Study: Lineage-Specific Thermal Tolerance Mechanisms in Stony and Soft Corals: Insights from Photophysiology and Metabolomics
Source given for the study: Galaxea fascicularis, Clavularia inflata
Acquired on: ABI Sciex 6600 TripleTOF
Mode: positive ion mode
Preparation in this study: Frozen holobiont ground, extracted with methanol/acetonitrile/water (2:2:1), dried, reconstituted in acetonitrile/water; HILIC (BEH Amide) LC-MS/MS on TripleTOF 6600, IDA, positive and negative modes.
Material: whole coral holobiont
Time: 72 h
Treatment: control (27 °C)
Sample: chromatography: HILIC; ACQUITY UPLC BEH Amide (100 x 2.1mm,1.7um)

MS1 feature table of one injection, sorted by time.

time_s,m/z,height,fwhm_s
39,285.221,9.0e6,7
39,280.227,8.0e6,3
39,590.427,7.6e6,3
39,394.161,7.2e6,5
39,544.388,7.2e6,3
39,378.166,6.6e6,7
39,244.081,6.1e6,9
39,91.054,6.1e6,9
39,421.308,5.9e6,3
39,195.076,5.9e6,3
39,167.045,5.7e6,4
39,173.132,5.5e6,8
39,319.227,5.3e6,3
39,118.065,5.2e6,7
39,313.122,5.0e6,3
39,95.086,4.7e6,5
39,283.206,4.4e6,7
39,303.232,4.2e6,8
39,157.101,3.7e6,3
40,299.201,1.2e7,7
40,488.214,6.7e6,3
40,611.465,5.3e6,3
41,651.250,1.3e7,9
41,566.401,7.2e6,3
41,179.045,5.8e6,3
41,225.087,5.6e6,4
41,114.055,3.2e6,9
41,811.324,1.2e7,9
41,572.504,1.2e7,3
41,410.233,8.3e6,9
41,674.268,7.7e6,7
41,734.557,6.7e6,3
41,464.167,6.2e6,7
41,558.488,6.1e6,3
41,73.919,5.6e6,9
41,428.243,5.6e6,7
41,674.365,5.5e6,9
41,505.291,5.1e6,7
41,75.476,5.0e6,9
41,635.255,4.2e6,9
41,554.493,4.1e6,3
41,86.024,3.6e6,8
41,597.317,3.6e6,6
41,316.199,2.5e6,5
42,319.150,1.1e7,6
42,720.540,6.7e6,7
42,563.205,5.1e6,9
42,321.156,4.3e6,9
42,765.282,3.9e6,12
42,649.271,3.9e6,7
42,451.169,3.8e6,9
42,936.372,3.8e6,9
42,709.294,3.1e6,8
42,412.249,2.9e6,6
42,605.245,2.7e6,13
42,922.356,2.6e6,11
42,501.296,2.5e6,3
42,929.376,2.5e6,4
43,576.216,8.0e6,11
43,356.352,7.3e6,5
43,571.202,3.0e6,12
43,273.108,2.6e6,7
43,915.361,2.1e6,8
43,485.301,1.8e6,5
43,703.223,9.2e6,14
43,239.066,5.3e6,4
43,798.313,4.9e6,9
43,113.035,3.9e6,3
43,700.292,3.7e6,6
43,363.228,3.6e6,3
43,425.175,1.9e6,6
43,703.269,1.9e6,6
44,193.024,8.7e6,5
44,717.238,8.4e6,14
44,791.317,8.0e6,12
44,294.243,7.7e6,51
44,145.061,7.1e6,3
44,737.289,4.3e6,5
44,310.238,4.0e6,10
44,299.124,3.7e6,9
44,600.367,1.7e6,7
44,827.314,1.6e6,6
45,303.119,1.2e7,6
45,723.272,5.3e6,4
45,433.181,5.0e6,9
45,374.363,3.6e6,6
45,577.220,2.9e6,8
45,806.338,2.6e6,9
45,213.076,2.1e6,5
45,188.093,1.7e6,6
45,723.320,1.5e6,5
45,300.290,3.6e6,5
45,111.055,3.0e6,16
45,591.408,3.0e6,6
45,185.082,2.1e6,94
45,776.298,2.0e6,9
46,257.077,8.4e6,4
46,688.252,6.9e6,13
46,578.175,5.8e6,11
46,572.437,3.1e6,4
